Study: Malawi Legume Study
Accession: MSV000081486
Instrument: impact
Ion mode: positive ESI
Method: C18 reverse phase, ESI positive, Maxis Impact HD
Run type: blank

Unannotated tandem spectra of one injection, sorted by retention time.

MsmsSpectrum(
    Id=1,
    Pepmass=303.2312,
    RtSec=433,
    m_z=np.array([88.0403, 124.1301, 127.1490, 163.0135, 181.1224, 185.1115, 233.1830, 303.2336]),
    rel_int=np.array([20, 21, 15, 20, 11, 19, 23, 100])
)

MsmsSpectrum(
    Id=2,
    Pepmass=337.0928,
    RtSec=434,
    m_z=np.array([111.1061, 148.0829, 162.0248, 193.2041, 275.1751, 296.1510, 317.2340, 319.2954, 320.2570, 335.2148]),
    rel_int=np.array([42, 49, 46, 41, 44, 39, 44, 51, 46, 100])
)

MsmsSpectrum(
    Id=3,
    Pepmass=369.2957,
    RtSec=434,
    m_z=np.array([103.0872, 132.9812, 200.1163, 251.1552, 265.2536, 331.3111, 359.2852, 367.1933, 367.2693, 369.2939]),
    rel_int=np.array([3, 2, 2, 2, 2, 2, 5, 3, 9, 100])
)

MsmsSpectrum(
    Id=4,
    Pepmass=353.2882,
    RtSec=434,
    m_z=np.array([77.0047, 95.0161, 117.0738, 147.0848, 313.2951, 314.3004, 331.3047, 332.3057, 349.3163, 353.2839]),
    rel_int=np.array([12, 13, 12, 9, 34, 9, 100, 22, 21, 17])
)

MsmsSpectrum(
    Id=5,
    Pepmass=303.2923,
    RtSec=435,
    m_z=np.array([89.0573, 91.0532, 107.0709, 139.1183, 161.0890, 175.1440, 214.0812]),
    rel_int=np.array([39, 27, 100, 38, 20, 27, 44])
)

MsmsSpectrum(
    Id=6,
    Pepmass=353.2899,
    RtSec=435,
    m_z=np.array([75.0258, 95.0157, 117.0730, 131.0894, 147.0829, 149.0995, 313.2916, 331.3051, 332.3109, 349.3175]),
    rel_int=np.array([9, 13, 16, 17, 13, 9, 19, 100, 22, 21])
)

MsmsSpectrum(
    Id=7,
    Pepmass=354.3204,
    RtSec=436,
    m_z=np.array([75.0250, 77.0048, 95.0161, 117.0735, 131.0888, 313.2929, 331.3040, 332.3085, 349.3143, 354.3199]),
    rel_int=np.array([12, 11, 23, 15, 11, 27, 100, 26, 23, 59])
)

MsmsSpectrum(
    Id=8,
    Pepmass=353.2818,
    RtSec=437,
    m_z=np.array([77.0040, 95.0150, 117.0731, 131.0895, 147.0842, 313.2946, 331.3047, 332.3076, 349.3159, 353.2827]),
    rel_int=np.array([14, 21, 16, 15, 9, 28, 100, 21, 14, 15])
)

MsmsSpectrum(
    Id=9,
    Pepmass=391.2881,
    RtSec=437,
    m_z=np.array([242.1440, 353.2927, 359.2856, 360.0086, 360.2855, 368.2869, 368.7905, 369.2889, 389.3061, 391.2859]),
    rel_int=np.array([27, 23, 69, 12, 15, 100, 44, 26, 19, 21])
)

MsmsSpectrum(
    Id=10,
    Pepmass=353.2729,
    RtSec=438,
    m_z=np.array([75.0253, 77.0046, 95.0161, 117.0740, 131.0904, 147.0854, 313.2936, 331.3041, 332.3062, 349.3158]),
    rel_int=np.array([8, 13, 17, 13, 16, 10, 40, 100, 28, 27])
)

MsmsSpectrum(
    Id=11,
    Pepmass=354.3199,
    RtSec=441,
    m_z=np.array([77.0032, 95.0156, 117.0743, 131.0892, 147.0822, 313.2946, 331.3039, 332.3086, 349.3154, 354.3201]),
    rel_int=np.array([6, 15, 10, 11, 5, 31, 100, 32, 14, 70])
)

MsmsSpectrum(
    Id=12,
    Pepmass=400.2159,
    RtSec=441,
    m_z=np.array([95.0161, 150.0930, 169.0101, 259.1826, 367.2718, 367.9969, 377.2725, 380.2849, 380.3323, 400.2112]),
    rel_int=np.array([28, 59, 31, 28, 42, 26, 50, 26, 30, 100])
)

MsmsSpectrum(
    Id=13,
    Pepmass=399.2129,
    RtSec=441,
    m_z=np.array([156.1384, 201.1186, 243.0758, 299.1661, 311.2949, 367.2711, 371.6598, 377.2675, 392.9282, 399.2106]),
    rel_int=np.array([10, 7, 10, 8, 10, 11, 6, 9, 7, 100])
)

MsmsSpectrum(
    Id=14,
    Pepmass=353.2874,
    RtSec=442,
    m_z=np.array([79.0206, 95.0150, 117.0737, 131.0884, 147.0830, 313.2938, 331.3041, 332.3060, 349.3152, 353.2858]),
    rel_int=np.array([7, 8, 7, 8, 8, 29, 100, 22, 22, 12])
)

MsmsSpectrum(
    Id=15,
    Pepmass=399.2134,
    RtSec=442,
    m_z=np.array([202.1220, 243.0689, 250.1265, 277.9502, 296.2898, 311.2996, 378.0001, 381.3661, 397.3124, 399.2124]),
    rel_int=np.array([6, 6, 5, 5, 6, 8, 5, 5, 6, 100])
)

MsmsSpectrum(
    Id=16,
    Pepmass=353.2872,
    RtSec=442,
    m_z=np.array([75.0259, 77.0041, 95.0146, 117.0724, 149.1013, 313.2982, 331.3042, 332.3088, 349.3164, 353.2882]),
    rel_int=np.array([14, 16, 20, 18, 12, 23, 100, 20, 23, 21])
)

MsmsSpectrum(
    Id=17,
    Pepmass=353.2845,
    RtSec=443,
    m_z=np.array([77.0044, 95.0156, 117.0723, 131.0904, 135.0848, 313.2914, 331.3040, 332.3079, 349.3150, 353.2880]),
    rel_int=np.array([10, 11, 11, 9, 5, 25, 100, 16, 18, 21])
)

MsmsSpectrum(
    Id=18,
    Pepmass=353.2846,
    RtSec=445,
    m_z=np.array([75.0255, 77.0044, 95.0160, 117.0736, 131.0901, 313.2943, 331.3045, 332.3064, 349.3136, 353.2865]),
    rel_int=np.array([8, 8, 13, 8, 10, 30, 100, 22, 19, 21])
)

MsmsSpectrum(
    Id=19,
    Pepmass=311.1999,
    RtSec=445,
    m_z=np.array([95.0160, 111.1185, 133.1050, 141.1637, 147.0847, 184.1680, 297.1613, 309.1311, 309.2099, 311.2013]),
    rel_int=np.array([40, 35, 43, 40, 73, 41, 43, 89, 41, 100])
)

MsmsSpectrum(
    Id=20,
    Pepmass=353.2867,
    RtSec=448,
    m_z=np.array([75.0258, 77.0053, 95.0164, 117.0740, 131.0893, 313.2933, 331.3042, 332.3057, 349.3165, 353.2863]),
    rel_int=np.array([6, 9, 12, 8, 11, 28, 100, 19, 12, 37])
)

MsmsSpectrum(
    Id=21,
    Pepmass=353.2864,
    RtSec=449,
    m_z=np.array([77.0042, 79.0199, 95.0157, 117.0731, 131.0886, 313.2935, 331.3043, 332.3065, 349.3169, 353.2870]),
    rel_int=np.array([8, 5, 13, 11, 14, 21, 86, 23, 16, 100])
)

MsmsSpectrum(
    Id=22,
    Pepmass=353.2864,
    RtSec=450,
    m_z=np.array([95.0155, 117.0736, 131.0895, 147.0840, 313.2943, 331.3048, 332.3058, 349.3163, 350.3180, 353.2851]),
    rel_int=np.array([13, 11, 9, 7, 23, 100, 18, 17, 6, 74])
)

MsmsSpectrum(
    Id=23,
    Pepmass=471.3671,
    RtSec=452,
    m_z=np.array([123.1117, 311.2625, 363.1745, 402.1076, 419.2506, 423.2525, 469.2952, 469.3517, 469.3919, 471.3675]),
    rel_int=np.array([4, 4, 5, 4, 4, 4, 7, 4, 5, 100])
)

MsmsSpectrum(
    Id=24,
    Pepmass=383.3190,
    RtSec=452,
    m_z=np.array([121.0284, 192.1848, 209.0873, 331.2110, 338.3651, 364.3750, 381.2398, 381.2956, 381.3295, 383.3167]),
    rel_int=np.array([5, 6, 8, 5, 7, 7, 12, 12, 42, 100])
)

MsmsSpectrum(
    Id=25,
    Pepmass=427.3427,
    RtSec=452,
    m_z=np.array([80.9331, 95.0162, 167.0414, 186.2301, 265.1404, 311.3055, 322.9762, 425.1838, 425.3172, 427.3405]),
    rel_int=np.array([3, 4, 4, 4, 4, 5, 6, 5, 5, 100])
)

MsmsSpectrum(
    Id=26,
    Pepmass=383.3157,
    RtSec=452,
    m_z=np.array([161.0952, 201.0584, 349.2123, 365.2606, 373.2847, 381.1367, 381.2448, 381.2770, 381.3057, 383.3141]),
    rel_int=np.array([4, 3, 3, 4, 3, 3, 7, 4, 8, 100])
)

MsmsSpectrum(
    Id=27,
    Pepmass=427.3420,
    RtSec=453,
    m_z=np.array([80.0190, 119.0166, 121.0308, 174.0957, 181.0828, 184.1383, 203.0273, 225.1320, 359.2170, 427.3403]),
    rel_int=np.array([5, 5, 5, 8, 5, 6, 5, 5, 5, 100])
)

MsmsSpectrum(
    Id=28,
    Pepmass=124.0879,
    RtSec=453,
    m_z=np.array([84.9579, 124.0875]),
    rel_int=np.array([7, 100])
)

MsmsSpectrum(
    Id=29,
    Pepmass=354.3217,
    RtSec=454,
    m_z=np.array([75.0249, 95.0166, 117.0736, 131.0895, 313.2956, 331.3052, 332.3082, 349.3165, 350.3174, 354.3193]),
    rel_int=np.array([7, 10, 8, 9, 26, 100, 27, 24, 7, 62])
)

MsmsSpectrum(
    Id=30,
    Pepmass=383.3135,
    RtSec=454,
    m_z=np.array([95.0144, 322.9579, 336.1348, 338.3480, 339.3490, 359.3434, 381.2625, 381.3020, 381.3297, 383.3147]),
    rel_int=np.array([3, 4, 4, 7, 3, 5, 5, 25, 12, 100])
)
